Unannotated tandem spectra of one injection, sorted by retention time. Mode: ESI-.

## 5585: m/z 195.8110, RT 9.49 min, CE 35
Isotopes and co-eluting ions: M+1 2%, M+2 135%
#1 peak(118.0289, 3)
#2 peak(128.0345, 5)
#3 peak(160.8411, 100)
#4 peak(195.8098, 33)

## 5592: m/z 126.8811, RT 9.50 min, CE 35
#1 peak(50.3425, 94)
#2 peak(54.1528, 80)
#3 peak(54.2557, 99)
#4 peak(70.9181, 97)
#5 peak(84.7526, 82)
#6 peak(90.7289, 100)
#7 peak(91.1578, 82)

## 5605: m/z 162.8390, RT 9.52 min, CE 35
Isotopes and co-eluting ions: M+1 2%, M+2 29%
#1 peak(118.9917, 1)
#2 peak(162.8382, 100)

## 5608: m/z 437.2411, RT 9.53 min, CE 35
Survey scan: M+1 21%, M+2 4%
#1 peak(61.9878, 100)
#2 peak(152.9947, 2)
#3 peak(391.2827, 2)

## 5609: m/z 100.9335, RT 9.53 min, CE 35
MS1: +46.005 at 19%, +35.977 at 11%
#1 peak(51.0231, 45)
#2 peak(59.9186, 48)
#3 peak(66.9520, 53)
#4 peak(100.9328, 100)

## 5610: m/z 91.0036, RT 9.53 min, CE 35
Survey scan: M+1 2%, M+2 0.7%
#1 peak(54.2542, 83)
#2 peak(54.2638, 100)
#3 peak(84.8781, 83)
#4 peak(86.0249, 79)

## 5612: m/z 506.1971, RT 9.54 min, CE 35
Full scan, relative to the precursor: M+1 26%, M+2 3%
#1 peak(100.9330, 100)
#2 peak(130.9434, 54)

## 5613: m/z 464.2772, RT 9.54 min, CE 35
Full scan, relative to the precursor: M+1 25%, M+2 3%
#1 peak(89.0238, 100)
#2 peak(418.9402, 2)

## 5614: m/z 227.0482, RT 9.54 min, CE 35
#1 peak(70.9982, 6)
#2 peak(78.9583, 4)
#3 peak(86.9932, 17)
#4 peak(102.9881, 29)
#5 peak(114.9879, 12)
#6 peak(117.0037, 4)
#7 peak(130.9828, 100)
#8 peak(135.0806, 5)
#9 peak(144.9979, 4)
#10 peak(158.9776, 63)
#11 peak(163.0751, 4)
#12 peak(165.1275, 2)
#13 peak(181.0711, 5)
#14 peak(181.0861, 7)
#15 peak(183.1381, 6)
#16 peak(191.0703, 8)
#17 peak(223.8209, 2)
#18 peak(227.0468, 78)

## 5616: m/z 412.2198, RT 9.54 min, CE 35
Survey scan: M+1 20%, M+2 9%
#1 peak(163.0685, 52)
#2 peak(168.1925, 57)
#3 peak(173.8630, 54)
#4 peak(197.8520, 51)
#5 peak(374.2429, 100)

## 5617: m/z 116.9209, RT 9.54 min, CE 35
#1 peak(73.0288, 3)
#2 peak(99.9251, 100)
#3 peak(100.9253, 15)
#4 peak(116.9206, 14)

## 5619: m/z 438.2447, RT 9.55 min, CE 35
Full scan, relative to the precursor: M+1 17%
#1 peak(61.9878, 100)
#2 peak(74.0441, 3)
#3 peak(108.8495, 3)
#4 peak(116.0146, 3)
#5 peak(152.9946, 4)
#6 peak(167.1065, 4)
#7 peak(173.9657, 4)
#8 peak(210.7994, 3)
#9 peak(211.0964, 5)
#10 peak(282.8354, 3)
#11 peak(282.9905, 3)
#12 peak(392.2867, 6)
#13 peak(402.3948, 3)
#14 peak(435.7491, 3)

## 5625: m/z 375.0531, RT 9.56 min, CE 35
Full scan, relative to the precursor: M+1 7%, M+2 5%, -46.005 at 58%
#1 peak(94.9964, 5)
#2 peak(96.9920, 22)
#3 peak(105.0171, 14)
#4 peak(107.0127, 3)
#5 peak(133.0119, 5)
#6 peak(135.0073, 4)
#7 peak(152.9836, 13)
#8 peak(155.0136, 15)
#9 peak(163.0044, 5)
#10 peak(175.0198, 12)
#11 peak(190.9989, 2)
#12 peak(211.0053, 14)
#13 peak(231.0114, 23)
#14 peak(232.1080, 3)
#15 peak(251.0174, 3)
#16 peak(309.0393, 19)
#17 peak(311.0349, 5)
#18 peak(329.0453, 100)

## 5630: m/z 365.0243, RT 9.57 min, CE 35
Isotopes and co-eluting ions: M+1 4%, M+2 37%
#1 peak(96.9590, 13)
#2 peak(125.8723, 51)
#3 peak(155.0132, 15)
#4 peak(160.9747, 19)
#5 peak(165.8705, 11)
#6 peak(279.9331, 14)
#7 peak(297.1519, 80)
#8 peak(307.9292, 15)
#9 peak(309.0396, 20)
#10 peak(321.2073, 16)
#11 peak(329.0451, 100)
#12 peak(329.2317, 67)

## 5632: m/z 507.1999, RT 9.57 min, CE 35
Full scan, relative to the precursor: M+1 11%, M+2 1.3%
#1 peak(100.9330, 100)
#2 peak(101.9331, 42)
#3 peak(130.9434, 53)
#4 peak(131.9433, 23)
#5 peak(279.2323, 3)

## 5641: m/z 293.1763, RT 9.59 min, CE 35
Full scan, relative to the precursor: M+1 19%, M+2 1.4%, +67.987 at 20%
#1 peak(177.0913, 3)
#2 peak(192.1147, 6)
#3 peak(205.1225, 4)
#4 peak(220.1463, 45)
#5 peak(221.1536, 100)
#6 peak(236.1044, 68)
#7 peak(293.1748, 6)

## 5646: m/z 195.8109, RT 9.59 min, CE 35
#1 peak(118.0291, 2)
#2 peak(160.8412, 100)
#3 peak(164.8353, 3)
#4 peak(195.8099, 31)

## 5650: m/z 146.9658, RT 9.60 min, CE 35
#1 peak(54.9159, 3)
#2 peak(61.9878, 100)
#3 peak(65.0533, 3)
#4 peak(89.0237, 7)
#5 peak(100.9329, 5)
#6 peak(102.9313, 23)
#7 peak(102.9369, 5)
#8 peak(102.9479, 10)
#9 peak(146.9648, 6)

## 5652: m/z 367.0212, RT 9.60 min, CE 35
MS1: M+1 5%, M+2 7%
#1 peak(56.9078, 21)
#2 peak(59.9329, 20)
#3 peak(96.9593, 98)
#4 peak(100.1126, 20)
#5 peak(127.8696, 100)
#6 peak(152.0835, 43)
#7 peak(209.1536, 33)
#8 peak(221.1533, 26)
#9 peak(229.2077, 23)
#10 peak(236.1039, 43)
#11 peak(281.9306, 22)
#12 peak(293.1729, 22)
#13 peak(309.1695, 25)
#14 peak(309.9267, 35)
#15 peak(329.2320, 48)
#16 peak(331.1499, 31)
#17 peak(358.0868, 22)

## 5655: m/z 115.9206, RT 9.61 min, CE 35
#1 peak(83.9301, 2)
#2 peak(99.9251, 100)
#3 peak(115.9199, 93)

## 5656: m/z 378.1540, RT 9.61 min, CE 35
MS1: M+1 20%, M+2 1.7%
#1 peak(61.9878, 10)
#2 peak(71.0133, 3)
#3 peak(101.9802, 5)
#4 peak(155.9903, 4)
#5 peak(192.1144, 5)
#6 peak(218.0935, 2)
#7 peak(220.1457, 48)
#8 peak(221.1535, 87)
#9 peak(231.1740, 5)
#10 peak(236.1041, 86)
#11 peak(275.1639, 12)
#12 peak(293.1743, 20)
#13 peak(305.1230, 7)
#14 peak(306.1307, 5)
#15 peak(332.1546, 5)
#16 peak(360.1410, 12)
#17 peak(378.1515, 100)

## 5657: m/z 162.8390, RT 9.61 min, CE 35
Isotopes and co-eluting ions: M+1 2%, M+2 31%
#1 peak(91.0548, 1)
#2 peak(118.0290, 1)
#3 peak(118.9917, 2)
#4 peak(162.8381, 100)

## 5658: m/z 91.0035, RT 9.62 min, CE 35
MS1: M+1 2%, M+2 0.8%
#1 peak(58.3068, 78)
#2 peak(64.6476, 79)
#3 peak(70.0394, 80)
#4 peak(82.2138, 100)
#5 peak(84.5146, 84)

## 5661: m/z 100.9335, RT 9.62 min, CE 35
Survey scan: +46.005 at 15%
#1 peak(52.7906, 79)
#2 peak(53.9574, 70)
#3 peak(56.3833, 73)
#4 peak(60.8315, 79)
#5 peak(60.9621, 69)
#6 peak(62.1683, 71)
#7 peak(62.9378, 70)
#8 peak(63.1751, 75)
#9 peak(63.3876, 82)
#10 peak(63.7679, 79)
#11 peak(76.7304, 100)
#12 peak(90.1657, 75)
#13 peak(90.6989, 77)
#14 peak(90.7202, 75)
#15 peak(93.3702, 84)

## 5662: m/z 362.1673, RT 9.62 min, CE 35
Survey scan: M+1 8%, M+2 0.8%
#1 peak(71.0132, 5)
#2 peak(192.1147, 3)
#3 peak(193.1177, 4)
#4 peak(220.1460, 9)
#5 peak(221.1516, 36)
#6 peak(222.1569, 100)
#7 peak(236.1041, 37)
#8 peak(237.1075, 94)
#9 peak(238.1167, 2)
#10 peak(293.1739, 4)
#11 peak(294.1778, 53)
#12 peak(362.1647, 16)

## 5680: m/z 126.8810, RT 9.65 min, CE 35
#1 peak(54.0518, 27)
#2 peak(86.9192, 28)
#3 peak(123.8613, 32)
#4 peak(126.8801, 100)

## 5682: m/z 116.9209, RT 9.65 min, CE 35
#1 peak(99.9251, 100)
#2 peak(100.9253, 13)

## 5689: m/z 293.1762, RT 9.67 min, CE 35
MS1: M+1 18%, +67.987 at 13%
#1 peak(136.0885, 14)
#2 peak(177.0911, 4)
#3 peak(192.1146, 17)
#4 peak(193.1588, 40)
#5 peak(205.1223, 5)
#6 peak(220.1458, 43)
#7 peak(221.1536, 100)
#8 peak(236.1042, 67)
#9 peak(249.1848, 13)
#10 peak(293.1748, 19)

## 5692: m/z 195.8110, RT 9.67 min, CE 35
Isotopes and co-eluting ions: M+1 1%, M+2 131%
#1 peak(118.0290, 4)
#2 peak(160.8411, 100)
#3 peak(195.8099, 36)

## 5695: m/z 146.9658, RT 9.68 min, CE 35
#1 peak(61.9878, 100)
#2 peak(68.9507, 2)
#3 peak(89.0237, 5)
#4 peak(100.9328, 4)
#5 peak(102.9314, 21)
#6 peak(102.9371, 5)
#7 peak(102.9480, 7)
#8 peak(118.8450, 3)
#9 peak(146.9650, 5)

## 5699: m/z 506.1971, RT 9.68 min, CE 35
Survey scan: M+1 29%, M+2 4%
#1 peak(100.9330, 100)
#2 peak(130.9434, 53)

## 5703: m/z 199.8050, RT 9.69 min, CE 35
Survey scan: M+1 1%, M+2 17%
#1 peak(100.9329, 10)
#2 peak(101.8941, 5)
#3 peak(101.9329, 23)
#4 peak(101.9364, 5)
#5 peak(123.9327, 6)
#6 peak(133.0650, 6)
#7 peak(162.8382, 100)
#8 peak(164.8352, 88)
#9 peak(199.8040, 79)

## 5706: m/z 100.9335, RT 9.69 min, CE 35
#1 peak(56.0821, 47)
#2 peak(69.9960, 40)
#3 peak(100.9328, 100)

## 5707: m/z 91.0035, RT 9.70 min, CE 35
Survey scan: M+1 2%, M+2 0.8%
#1 peak(62.2802, 84)
#2 peak(65.9545, 90)
#3 peak(66.2719, 97)
#4 peak(86.1655, 100)
#5 peak(87.1155, 92)

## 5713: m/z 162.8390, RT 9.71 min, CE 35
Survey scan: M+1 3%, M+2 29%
#1 peak(52.9112, 3)
#2 peak(61.0449, 3)
#3 peak(62.9414, 3)
#4 peak(74.0339, 3)
#5 peak(91.0546, 7)
#6 peak(118.0293, 3)
#7 peak(118.9917, 7)
#8 peak(132.9076, 3)
#9 peak(162.8381, 100)

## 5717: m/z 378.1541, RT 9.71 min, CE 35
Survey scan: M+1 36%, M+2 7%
#1 peak(61.9877, 9)
#2 peak(94.8834, 6)
#3 peak(155.0125, 6)
#4 peak(193.1590, 9)
#5 peak(220.1460, 49)
#6 peak(221.1536, 94)
#7 peak(231.1747, 7)
#8 peak(236.1042, 81)
#9 peak(275.1646, 8)
#10 peak(293.1741, 26)
#11 peak(297.8557, 6)
#12 peak(305.1228, 8)
#13 peak(310.1732, 7)
#14 peak(332.1537, 9)
#15 peak(360.1402, 18)
#16 peak(378.1512, 100)

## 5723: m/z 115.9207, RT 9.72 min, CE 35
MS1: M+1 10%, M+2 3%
#1 peak(99.9251, 100)
#2 peak(115.9199, 90)

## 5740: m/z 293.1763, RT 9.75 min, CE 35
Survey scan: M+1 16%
#1 peak(96.9594, 6)
#2 peak(136.0885, 3)
#3 peak(177.0910, 4)
#4 peak(192.1146, 9)
#5 peak(193.1587, 9)
#6 peak(205.1224, 4)
#7 peak(220.1457, 44)
#8 peak(221.1535, 100)
#9 peak(233.1530, 2)
#10 peak(236.1042, 62)
#11 peak(249.1845, 3)
#12 peak(261.1483, 18)
#13 peak(293.1763, 19)

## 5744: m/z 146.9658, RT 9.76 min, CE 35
#1 peak(61.9878, 100)
#2 peak(89.0236, 5)
#3 peak(94.9943, 4)
#4 peak(95.1252, 3)
#5 peak(100.9328, 5)
#6 peak(102.9314, 31)
#7 peak(102.9370, 9)
#8 peak(108.0986, 4)

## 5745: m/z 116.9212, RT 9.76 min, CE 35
#1 peak(99.9251, 100)
#2 peak(100.9252, 13)

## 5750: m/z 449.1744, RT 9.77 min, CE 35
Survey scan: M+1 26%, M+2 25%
#1 peak(78.9583, 5)
#2 peak(110.9844, 4)
#3 peak(145.8231, 2)
#4 peak(152.9951, 2)
#5 peak(167.0105, 8)
#6 peak(229.1585, 5)
#7 peak(281.2472, 100)
#8 peak(341.2073, 4)
#9 peak(381.2626, 8)
#10 peak(403.2462, 3)

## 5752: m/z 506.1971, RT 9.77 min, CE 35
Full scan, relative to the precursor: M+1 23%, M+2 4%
#1 peak(100.9329, 100)
#2 peak(130.9434, 49)

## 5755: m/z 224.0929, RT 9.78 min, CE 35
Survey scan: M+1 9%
#1 peak(72.0784, 7)
#2 peak(118.9864, 7)
#3 peak(132.8828, 7)
#4 peak(148.8135, 12)
#5 peak(160.1352, 7)
#6 peak(162.8657, 8)
#7 peak(177.9018, 9)
#8 peak(194.0811, 17)
#9 peak(216.2714, 8)
#10 peak(218.2046, 8)
#11 peak(222.0756, 18)
#12 peak(224.0915, 100)

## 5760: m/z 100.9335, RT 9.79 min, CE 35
#1 peak(50.6086, 28)
#2 peak(52.1178, 32)
#3 peak(58.7638, 37)
#4 peak(63.9548, 36)
#5 peak(71.6548, 36)
#6 peak(80.1570, 34)
#7 peak(89.7175, 33)
#8 peak(92.1649, 40)
#9 peak(100.9328, 100)

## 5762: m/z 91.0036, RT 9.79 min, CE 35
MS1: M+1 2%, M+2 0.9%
#1 peak(54.2471, 100)
#2 peak(59.2580, 81)
#3 peak(71.1584, 79)
#4 peak(81.2283, 74)

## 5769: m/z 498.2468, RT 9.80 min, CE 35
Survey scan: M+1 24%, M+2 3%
#1 peak(61.9878, 100)

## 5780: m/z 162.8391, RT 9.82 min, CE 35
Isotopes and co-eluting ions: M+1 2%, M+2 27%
#1 peak(62.0307, 2)
#2 peak(66.0937, 2)
#3 peak(67.9611, 3)
#4 peak(68.8834, 2)
#5 peak(72.0131, 3)
#6 peak(81.0146, 3)
#7 peak(91.0546, 3)
#8 peak(110.9169, 3)
#9 peak(118.0289, 4)
#10 peak(118.9916, 7)
#11 peak(129.9324, 2)
#12 peak(162.8381, 100)

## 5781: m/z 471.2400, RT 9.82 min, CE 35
#1 peak(96.9594, 29)
#2 peak(205.1584, 1)
#3 peak(233.1899, 1)
#4 peak(277.1795, 21)
#5 peak(435.2479, 22)
#6 peak(471.2399, 100)

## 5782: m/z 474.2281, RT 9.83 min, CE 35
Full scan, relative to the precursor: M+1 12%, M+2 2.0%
#1 peak(62.9909, 7)
#2 peak(96.9594, 10)
#3 peak(98.9551, 16)
#4 peak(100.9329, 9)
#5 peak(166.0359, 7)
#6 peak(243.2728, 7)
#7 peak(270.2109, 6)
#8 peak(277.1790, 27)
#9 peak(278.1828, 75)
#10 peak(290.0897, 8)
#11 peak(299.9049, 7)
#12 peak(377.0062, 8)
#13 peak(410.9102, 7)
#14 peak(433.2007, 6)
#15 peak(436.2514, 100)
#16 peak(438.2593, 7)
#17 peak(451.1637, 8)

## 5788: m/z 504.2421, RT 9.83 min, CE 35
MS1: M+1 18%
#1 peak(98.9384, 14)
#2 peak(100.9329, 9)
#3 peak(102.0552, 4)
#4 peak(112.9848, 15)
#5 peak(128.9487, 7)
#6 peak(130.9432, 5)
#7 peak(195.0372, 4)
#8 peak(197.0531, 23)
#9 peak(198.0568, 7)
#10 peak(239.0632, 5)
#11 peak(277.1794, 13)
#12 peak(278.1829, 29)
#13 peak(299.1616, 18)
#14 peak(300.1646, 31)
#15 peak(321.2248, 4)
#16 peak(436.2515, 15)
#17 peak(457.2293, 6)
#18 peak(458.2330, 100)

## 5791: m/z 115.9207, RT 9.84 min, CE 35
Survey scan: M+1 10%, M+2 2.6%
#1 peak(99.9251, 100)
#2 peak(115.9199, 96)

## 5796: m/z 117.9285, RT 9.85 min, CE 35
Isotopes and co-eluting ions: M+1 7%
#1 peak(99.9252, 46)
#2 peak(100.9253, 88)
#3 peak(101.9234, 30)
#4 peak(101.9293, 6)
#5 peak(117.9280, 100)

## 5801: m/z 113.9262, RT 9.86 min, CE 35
#1 peak(54.2480, 7)
#2 peak(54.7902, 6)
#3 peak(57.6796, 6)
#4 peak(65.3551, 6)
#5 peak(70.5435, 6)
#6 peak(97.9307, 100)
#7 peak(105.6051, 6)
#8 peak(110.5470, 7)
#9 peak(113.9254, 91)

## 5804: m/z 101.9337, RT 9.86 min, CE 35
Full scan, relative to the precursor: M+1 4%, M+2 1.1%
#1 peak(56.9394, 78)
#2 peak(63.5044, 90)
#3 peak(63.9191, 85)
#4 peak(66.6121, 84)
#5 peak(68.3980, 97)
#6 peak(73.4231, 85)
#7 peak(78.7607, 100)

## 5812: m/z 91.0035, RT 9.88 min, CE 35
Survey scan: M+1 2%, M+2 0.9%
#1 peak(80.5271, 100)

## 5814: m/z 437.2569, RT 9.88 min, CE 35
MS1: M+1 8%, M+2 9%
#1 peak(78.9584, 8)
#2 peak(96.9689, 4)
#3 peak(152.9949, 31)
#4 peak(157.0611, 3)
#5 peak(164.9264, 3)
#6 peak(205.1587, 6)
#7 peak(206.1616, 5)
#8 peak(207.1655, 4)
#9 peak(233.1899, 4)
#10 peak(234.1933, 4)
#11 peak(235.1952, 4)
#12 peak(277.1795, 38)
#13 peak(278.1829, 63)
#14 peak(279.1856, 96)
#15 peak(311.1675, 4)
#16 peak(369.1707, 3)
#17 peak(391.2833, 100)
#18 peak(437.2537, 77)

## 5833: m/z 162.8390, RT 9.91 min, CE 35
#1 peak(69.0318, 2)
#2 peak(72.0723, 2)
#3 peak(91.8640, 2)
#4 peak(105.9460, 2)
#5 peak(110.0706, 2)
#6 peak(118.0290, 4)
#7 peak(118.9916, 8)
#8 peak(120.8994, 2)
#9 peak(162.8382, 100)

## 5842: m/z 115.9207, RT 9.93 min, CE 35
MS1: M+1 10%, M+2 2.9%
#1 peak(99.9251, 100)
#2 peak(115.9199, 93)

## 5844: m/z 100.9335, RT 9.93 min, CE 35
#1 peak(50.4981, 49)
#2 peak(52.2245, 49)
#3 peak(62.2586, 46)
#4 peak(63.6408, 47)
#5 peak(65.6680, 45)
#6 peak(66.1191, 51)
#7 peak(79.0099, 46)
#8 peak(91.6446, 70)
#9 peak(95.9595, 45)
#10 peak(100.9327, 100)

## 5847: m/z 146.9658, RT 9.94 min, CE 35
#1 peak(53.9099, 3)
#2 peak(61.9878, 100)
#3 peak(85.9359, 3)
#4 peak(89.0238, 4)
#5 peak(100.9251, 5)
#6 peak(100.9329, 6)
#7 peak(102.9313, 35)
#8 peak(102.9371, 9)
#9 peak(115.1503, 4)
#10 peak(146.9650, 4)

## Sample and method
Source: Homo sapiens
Mass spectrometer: Thermo Fusion Tribrid Orbitrap
Clinical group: non-IBD control
Material: colon biopsy
Treatment: none (non-IBD control)
Sample: sample source: Biopsy; chromatography: Reversed phase; ACQUITY UPLC CSH C18 (100 x 1 mm, 1.7 um); factor: Control
Data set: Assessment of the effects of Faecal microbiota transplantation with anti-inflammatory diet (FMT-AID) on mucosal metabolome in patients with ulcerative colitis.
